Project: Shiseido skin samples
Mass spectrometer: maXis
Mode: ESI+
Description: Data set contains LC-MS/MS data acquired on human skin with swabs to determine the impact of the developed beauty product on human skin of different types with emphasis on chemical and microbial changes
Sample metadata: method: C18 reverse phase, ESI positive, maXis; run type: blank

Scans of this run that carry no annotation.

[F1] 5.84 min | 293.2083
	183.180	11
	205.151	12
	232.875	3
	235.169	9
	245.058	9
	247.160	13
	251.172	10
	257.215	13
	275.153	12
	281.107	12
	291.201	13
	291.296	20
	293.210	100

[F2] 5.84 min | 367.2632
	109.025	4
	118.981	2
	131.028	11
	149.063	12
	223.045	12
	261.133	9
	264.720	3
	265.176	3
	271.176	10
	325.729	12
	327.152	13
	332.261	9
	337.211	7
	349.184	16
	351.255	5
	355.020	12
	365.134	10
	365.178	8
	365.222	7
	365.314	10
	367.261	100

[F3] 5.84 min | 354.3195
	77.005	60
	101.040	29
	101.061	20
	112.120	36
	131.089	52
	145.102	21
	159.102	28
	197.133	24
	211.091	19
	277.180	22
	278.860	22
	295.057	15
	297.129	24
	314.296	26
	322.231	26
	327.133	18
	331.298	100
	332.306	56
	333.303	36
	335.166	26
	349.307	39
	354.315	100

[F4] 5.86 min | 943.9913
	115.958	8
	264.907	6
	302.152	7
	317.141	9
	332.915	6
	539.180	6
	591.617	7
	619.204	7
	627.373	11
	658.213	10
	684.050	6
	693.017	6
	757.056	8
	827.164	9
	847.974	7
	864.990	8
	902.003	6
	904.959	6
	924.200	7
	929.030	6
	940.520	8
	943.997	100

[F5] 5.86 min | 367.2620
	83.012	24
	133.029	15
	151.100	14
	167.973	4
	175.079	20
	188.111	16
	223.052	21
	249.185	20
	257.001	11
	269.015	17
	279.188	17
	318.104	6
	345.213	16
	349.182	24
	363.205	14
	364.756	16
	365.242	13
	367.262	100

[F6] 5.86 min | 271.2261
	143.015	67
	236.869	39
	237.212	49
	253.211	32
	268.187	83
	271.228	100

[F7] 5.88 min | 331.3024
	95.017	11
	97.097	8
	131.086	7
	141.111	7
	195.099	8
	205.017	7
	209.148	8
	248.111	7
	253.287	6
	259.164	8
	267.240	6
	281.904	9
	312.902	6
	313.291	32
	313.346	7
	314.298	7
	320.219	9
	321.224	13
	329.187	7
	329.216	6
	329.279	8
	331.305	100

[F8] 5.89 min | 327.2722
	95.017	29
	133.048	18
	147.088	28
	189.128	13
	195.043	23
	197.155	23
	199.073	17
	203.143	18
	236.175	19
	261.217	6
	263.192	12
	268.159	14
	271.218	19
	272.891	17
	281.145	18
	283.139	16
	291.208	17
	300.085	21
	325.103	21
	325.134	17
	325.275	14
	327.271	100

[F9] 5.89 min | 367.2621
	182.962	10
	192.080	14
	235.102	15
	259.107	15
	261.142	12
	300.970	8
	306.265	9
	343.120	15
	354.126	9
	356.887	13
	358.240	6
	365.147	12
	365.188	10
	365.253	8
	367.264	100

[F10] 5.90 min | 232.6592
	109.104	54
	116.002	92
	167.073	69
	169.037	36
	173.097	72
	179.102	98
	185.125	70
	203.142	80
	209.971	100
	215.139	47
	217.024	50
	217.160	50
	231.134	43

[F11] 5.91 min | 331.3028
	95.051	8
	99.080	6
	101.041	14
	111.064	11
	121.020	6
	133.084	10
	139.152	6
	143.088	6
	154.080	7
	161.136	8
	181.107	7
	182.135	8
	227.136	6
	272.170	9
	279.227	9
	289.172	9
	297.252	9
	307.210	8
	313.248	8
	313.326	6
	314.303	9
	331.302	100

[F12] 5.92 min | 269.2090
	136.997	5
	169.156	5
	179.149	4
	211.172	7
	225.216	3
	233.162	5
	244.130	6
	245.098	6
	249.249	6
	252.161	7
	269.208	100

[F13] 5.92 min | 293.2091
	151.104	10
	253.805	2
	276.201	9
	277.179	7
	278.920	10
	291.253	6
	293.212	100

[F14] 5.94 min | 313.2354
	113.059	7
	147.119	6
	149.058	5
	187.149	5
	190.950	7
	199.070	5
	221.148	6
	235.155	5
	237.179	5
	249.228	5
	251.211	4
	253.108	4
	254.908	5
	271.165	8
	272.168	6
	277.211	5
	279.234	4
	295.159	4
	297.241	5
	308.910	4
	311.256	11
	313.234	100

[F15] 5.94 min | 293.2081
	151.098	60
	158.971	100
	164.080	100
	165.047	59
	179.051	84
	183.986	89
	253.167	92
	254.910	60
	265.135	53
	277.218	45
	291.161	82
	291.286	92

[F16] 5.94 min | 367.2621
	99.986	7
	268.185	6
	281.989	7
	305.880	2
	321.228	11
	327.187	9
	340.226	12
	343.158	5
	349.177	4
	365.125	18
	365.256	9
	367.261	100

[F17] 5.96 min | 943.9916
	84.049	10
	184.906	13
	195.003	9
	240.998	17
	269.140	8
	334.882	7
	337.249	9
	379.200	9
	426.812	11
	442.484	11
	451.272	10
	474.885	21
	534.249	15
	584.017	12
	593.370	11
	822.981	12
	860.609	7
	906.897	8
	909.004	7
	919.006	10
	929.042	12
	943.988	100

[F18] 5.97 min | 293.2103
	89.063	12
	99.060	10
	133.098	11
	145.107	12
	147.083	10
	149.014	9
	162.096	13
	165.056	12
	192.077	12
	221.119	9
	262.830	6
	275.153	7
	276.164	11
	277.174	13
	279.137	13
	290.791	5
	290.916	14
	293.209	100

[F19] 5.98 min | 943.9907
	101.024	12
	175.001	13
	180.988	14
	279.157	13
	329.053	13
	329.215	12
	341.170	9
	370.786	15
	438.954	11
	581.998	11
	607.254	10
	702.819	10
	741.999	11
	750.058	9
	804.970	12
	857.006	17
	871.993	10
	879.031	10
	902.991	9
	925.009	11
	941.025	14
	943.996	100

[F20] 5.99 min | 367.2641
	157.985	11
	211.055	10
	211.956	10
	301.371	6
	305.185	7
	309.162	4
	316.671	9
	329.291	14
	330.298	7
	332.196	9
	347.901	9
	348.206	2
	349.165	6
	352.810	9
	355.730	14
	363.143	7
	364.438	10
	364.761	5
	365.130	33
	365.187	8
	365.240	10
	367.261	100

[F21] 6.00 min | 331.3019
	97.026	5
	99.063	11
	115.077	5
	121.064	9
	133.107	6
	135.082	6
	173.134	4
	178.166	5
	189.113	6
	192.056	6
	193.135	6
	271.224	6
	294.139	4
	297.253	6
	303.178	5
	311.318	4
	312.343	5
	313.290	16
	315.185	5
	329.191	13
	329.286	10
	331.302	100

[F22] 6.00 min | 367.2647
	101.059	17
	111.113	17
	184.034	13
	186.981	18
	266.126	19
	281.142	8
	300.157	12
	302.143	14
	307.252	10
	309.201	12
	349.180	13
	353.067	12
	365.160	21
	365.194	12
	365.264	14
	367.263	100

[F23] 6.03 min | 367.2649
	101.058	8
	111.112	11
	136.012	9
	215.127	11
	216.994	9
	253.023	14
	275.904	9
	301.011	7
	309.142	12
	347.172	6
	349.089	13
	363.058	2
	365.139	9
	365.253	13
	367.264	100

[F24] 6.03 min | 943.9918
	169.192	15
	262.043	8
	269.174	10
	281.019	15
	327.065	8
	364.984	10
	438.003	9
	473.760	12
	589.171	8
	698.687	10
	717.096	9
	740.956	9
	743.999	8
	769.008	11
	819.035	8
	842.949	8
	855.031	10
	917.036	9
	925.005	13
	927.354	11
	928.981	10
	943.989	100

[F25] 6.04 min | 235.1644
	147.116	30
	149.044	20
	159.010	25
	179.102	22
	194.089	20
	194.145	36
	203.138	23
	212.145	54
	221.149	31
	235.164	100

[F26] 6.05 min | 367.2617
	151.151	6
	189.014	5
	197.199	4
	198.001	5
	209.145	5
	221.155	6
	249.182	7
	253.133	4
	279.076	4
	280.925	5
	297.133	6
	300.066	3
	307.182	7
	309.189	4
	319.057	4
	321.140	3
	327.213	4
	329.128	5
	351.085	6
	365.123	14
	365.244	7
	367.264	100

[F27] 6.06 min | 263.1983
	111.041	29
	127.146	23
	135.118	21
	163.973	13
	168.084	27
	185.097	42
	192.066	18
	193.124	5
	246.112	19
	263.199	100

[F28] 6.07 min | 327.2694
	95.014	33
	119.083	17
	121.068	13
	147.083	21
	173.115	22
	237.068	14
	247.252	8
	274.224	7
	287.152	15
	293.182	14
	296.961	13
	298.118	13
	308.935	19
	309.217	6
	311.117	23
	311.274	11
	312.297	14
	317.212	13
	318.278	9
	325.192	6
	325.266	16
	327.270	100

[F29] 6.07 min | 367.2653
	101.069	11
	124.039	6
	145.004	3
	170.109	8
	202.075	8
	209.094	8
	265.096	7
	269.169	6
	276.249	2
	287.067	1
	297.096	8
	316.981	5
	329.195	2
	330.287	6
	333.213	5
	350.932	7
	354.111	9
	360.009	2
	365.141	24
	365.187	5
	367.266	100

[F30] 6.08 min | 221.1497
	122.060	9
	128.059	13
	133.098	10
	160.079	7
	161.096	100
	165.008	9
	203.084	8
	212.139	12
	221.150	17

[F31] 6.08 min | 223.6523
	129.126	44
	169.048	40
	177.046	27
	177.961	68
	185.015	53
	190.036	46
	211.144	58
	217.954	77
	221.153	100
	222.150	26

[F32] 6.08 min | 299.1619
	95.010	15
	153.091	68
	154.130	25
	167.141	19
	226.965	29
	231.037	24
	239.232	30
	255.880	28
	260.073	19
	260.199	19
	261.722	7
	279.228	85
	280.736	12
	281.119	18
	283.222	57
	283.266	100
	297.237	64
	299.161	88

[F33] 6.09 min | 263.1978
	134.098	11
	135.118	8
	195.171	5
	205.104	8
	213.012	5
	222.151	9
	227.968	8
	231.052	10
	235.108	7
	245.108	4
	247.142	5
	247.160	6
	263.199	100

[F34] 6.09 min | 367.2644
	129.102	13
	169.005	7
	196.970	11
	214.980	8
	253.084	7
	297.220	6
	298.095	5
	306.238	9
	315.136	7
	329.194	4
	330.279	4
	331.197	9
	338.009	14
	348.923	6
	350.899	10
	351.005	2
	365.135	36
	365.271	7
	365.754	13
	367.265	100

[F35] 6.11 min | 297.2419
	95.088	66
	113.097	72
	125.165	16
	133.108	65
	135.059	69
	139.075	60
	140.078	35
	169.159	87
	177.890	26
	197.158	21
	221.189	26
	273.986	8
	276.209	60
	279.231	67
	280.228	100

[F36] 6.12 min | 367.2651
	97.113	10
	117.003	13
	121.105	11
	133.105	7
	155.052	10
	161.013	10
	195.011	7
	235.055	9
	284.026	9
	290.894	10
	305.249	5
	325.122	5
	342.883	10
	343.215	7
	348.275	6
	351.122	7
	365.131	19
	365.211	7
	365.264	9
	367.261	100

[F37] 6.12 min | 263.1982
	185.109	12
	189.059	8
	223.149	13
	245.166	18
	247.134	13
	263.199	100

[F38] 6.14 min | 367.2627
	114.068	8
	151.075	7
	192.978	8
	237.060	4
	242.145	12
	275.199	7
	296.114	3
	308.082	7
	309.166	6
	335.195	8
	337.192	9
	347.258	7
	365.137	24
	365.375	6
	367.265	100

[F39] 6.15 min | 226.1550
	83.087	71
	85.063	78
	109.104	59
	125.098	45
	204.144	58
	206.982	43
	207.147	83
	208.110	71
	209.188	100
	221.154	46

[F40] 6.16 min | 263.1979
	126.043	7
	179.145	4
	203.193	7
	207.096	4
	230.140	8
	261.247	4
	263.197	100

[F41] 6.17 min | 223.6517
	107.082	27
	117.968	56
	134.092	66
	137.096	89
	142.087	66
	172.974	14
	191.009	39
	203.135	82
	206.978	52
	208.108	42
	209.114	40
	212.142	59
	213.130	63
	217.069	60
	221.163	100
	221.775	14

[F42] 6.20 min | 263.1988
	161.056	14
	170.995	17
	192.097	11
	230.085	9
	231.140	12
	245.208	16
	261.143	10
	263.196	100

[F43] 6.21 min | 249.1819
	107.084	3
	151.115	5
	152.987	6
	173.932	9
	176.122	11
	195.129	6
	205.048	7
	212.139	6
	223.040	6
	229.996	7
	231.162	4
	232.098	7
	233.072	5
	241.945	1
	247.129	6
	249.182	100

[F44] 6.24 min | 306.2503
	122.015	46
	124.167	4
	171.011	63
	199.176	34
	223.094	16
	223.120	25
	237.132	30
	239.104	20
	240.123	31
	259.129	32
	264.099	30
	300.004	11
	306.252	100

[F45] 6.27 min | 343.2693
	123.118	10
	135.122	13
	138.141	16
	155.182	10
	161.064	8
	178.999	14
	197.190	12
	225.176	12
	259.101	12
	260.151	13
	265.148	12
	275.004	9
	275.162	22
	301.140	100
	301.217	11
	302.143	14
	315.074	12
	319.133	12
	319.151	14
	324.201	13
	327.276	46
	341.256	35

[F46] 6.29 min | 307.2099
	107.043	54
	135.067	72
	153.002	100
	154.982	59
	171.013	48
	175.107	69
	212.120	78
	223.123	68
	224.125	81
	261.093	56
	272.115	57
	275.149	49
	279.170	50
	290.207	35
	301.172	11
	305.173	49
	305.239	99

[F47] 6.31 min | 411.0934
	101.058	2
	141.126	3
	159.000	2
	167.053	2
	169.060	2
	175.006	2
	194.997	2
	199.117	2
	207.067	2
	229.934	2
	239.151	2
	268.881	2
	275.922	2
	353.216	2
	359.778	3
	368.872	2
	370.023	3
	376.832	2
	391.858	2
	409.187	2
	409.278	5
	411.092	100

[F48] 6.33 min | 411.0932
	172.993	10
	208.953	6
	225.037	4
	253.146	6
	295.134	6
	302.063	5
	350.885	7
	357.667	6
	360.885	8
	364.954	7
	395.103	5
	398.275	5
	399.080	7
	402.226	2
	409.279	21
	411.096	100

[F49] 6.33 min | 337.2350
	123.044	62
	125.019	52
	139.031	56
	139.112	51
	151.034	51
	151.098	84
	153.058	66
	179.069	57
	195.095	77
	209.088	34
	249.182	72
	260.850	35
	268.963	62
	277.253	54
	287.015	46
	294.888	68
	295.183	53
	303.150	37
	317.934	42
	335.154	31
	335.224	64
	335.310	100

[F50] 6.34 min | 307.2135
	137.010	25
	149.021	15
	150.032	17
	154.003	14
	171.011	3
	196.028	15
	205.102	15
	205.152	12
	223.124	10
	227.201	15
	239.110	24
	253.153	4
	254.966	19
	263.164	11
	287.873	18
	288.986	13
	305.152	11
	305.211	20
	305.244	17
	307.215	100

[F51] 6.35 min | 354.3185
	79.020	9
	127.147	3
	133.966	12
	143.066	6
	155.090	12
	155.192	10
	161.108	15
	221.146	9
	226.959	7
	267.187	5
	309.240	13
	313.290	24
	326.920	9
	331.304	100
	332.306	19
	334.060	9
	339.231	11
	342.253	13
	345.214	9
	349.308	36
	354.319	79

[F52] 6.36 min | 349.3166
	95.017	10
	105.033	12
	143.084	9
	148.081	13
	151.096	8
	197.184	11
	207.141	10
	231.091	9
	253.290	10
	306.263	10
	313.293	22
	314.877	12
	320.893	16
	330.239	10
	330.296	9
	331.302	100
	331.375	17
	332.314	19
	337.264	7
	339.399	11
	343.144	10
	345.262	10

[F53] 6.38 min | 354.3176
	95.015	36
	125.140	12
	131.091	19
	135.082	15
	147.082	14
	167.036	12
	195.162	13
	200.925	15
	205.154	12
	225.912	11
	264.179	14
	271.255	18
	287.887	19
	313.291	23
	317.245	12
	321.290	12
	324.143	11
	331.215	12
	331.305	100
	332.303	21
	336.288	12
	354.322	100

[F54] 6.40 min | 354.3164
	97.043	5
	117.074	11
	131.088	9
	135.082	8
	161.103	8
	165.096	5
	221.190	7
	295.180	10
	301.269	6
	310.841	5
	313.291	26
	325.399	9
	331.303	98
	331.382	7
	332.302	15
	339.255	6
	344.870	9
	348.085	7
	349.307	11
	350.323	9
	352.252	8
	354.320	100

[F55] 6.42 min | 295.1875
	90.975	6
	97.098	3
	99.044	5
	109.045	4
	109.068	3
	137.102	1
	151.070	3
	161.098	5
	164.080	2
	203.186	3
	208.170	1
	221.191	1
	233.113	3
	233.224	4
	249.084	2
	258.907	2
	277.093	1
	279.230	12
	279.293	1
	293.119	2
	293.252	3
	295.187	100

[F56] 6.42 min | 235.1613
	94.002	35
	150.970	25
	168.097	46
	176.121	44
	179.109	20
	181.075	33
	186.990	29
	188.113	4
	191.038	24
	194.130	58
	196.945	25
	203.137	36
	207.132	20
	212.144	100
	221.156	89
	224.153	35
	233.160	9
	235.162	53

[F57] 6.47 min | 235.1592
	137.009	20
	176.121	34
	179.141	22
	182.087	11
	194.134	20
	203.131	50
	204.140	34
	207.055	26
	212.138	33
	215.148	25
	216.050	27
	217.093	17
	221.148	100
	222.145	32

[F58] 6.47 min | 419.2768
	156.995	12
	163.078	9
	179.100	16
	217.059	6
	238.983	13
	266.933	10
	291.232	5
	305.246	10
	335.144	10
	342.873	8
	348.081	16
	361.371	14
	377.266	21
	379.230	9
	403.253	11
	406.869	16
	409.166	11
	417.248	10
	419.281	100

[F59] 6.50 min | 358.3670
	95.078	9
	105.036	9
	123.013	9
	209.022	9
	242.143	18
	252.261	8
	267.276	8
	285.103	8
	297.282	8
	299.255	10
	311.209	6
	311.224	7
	312.876	9
	323.235	12
	332.855	7
	333.318	7
	340.360	11
	341.877	5
	342.210	6
	342.243	7
	356.202	8
	358.367	100

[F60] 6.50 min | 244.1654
	141.126	37
	167.008	33
	189.122	37
	194.134	100
	202.193	49
	212.149	41
	224.276	9
	227.200	33

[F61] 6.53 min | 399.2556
	143.012	15
	200.040	15
	212.954	14
	236.036	13
	269.176	18
	284.897	19
	291.121	7
	302.885	21
	311.915	21
	327.073	20
	350.291	8
	353.239	12
	358.232	14
	359.196	23
	359.258	18
	368.106	26
	376.094	5
	381.225	15
	397.294	14
	399.254	100

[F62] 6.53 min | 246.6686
	148.993	18
	176.126	26
	185.128	96
	186.091	10
	194.134	35
	203.135	22
	209.992	20
	212.142	22
	215.274	6
	221.153	100
	222.115	18
	223.098	20
	223.243	24
	229.092	16
	245.124	17

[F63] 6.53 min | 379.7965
	99.119	88
	192.117	70
	224.020	93
	243.174	68
	249.080	78
	250.098	83
	269.154	82
	291.086	94
	315.177	100
	339.254	57
	343.219	77
	343.279	92
	348.033	68
	348.079	89
	350.273	79
	357.767	88
	359.284	62
	360.089	92
	360.887	76
	366.774	81
	368.287	62
	368.789	79
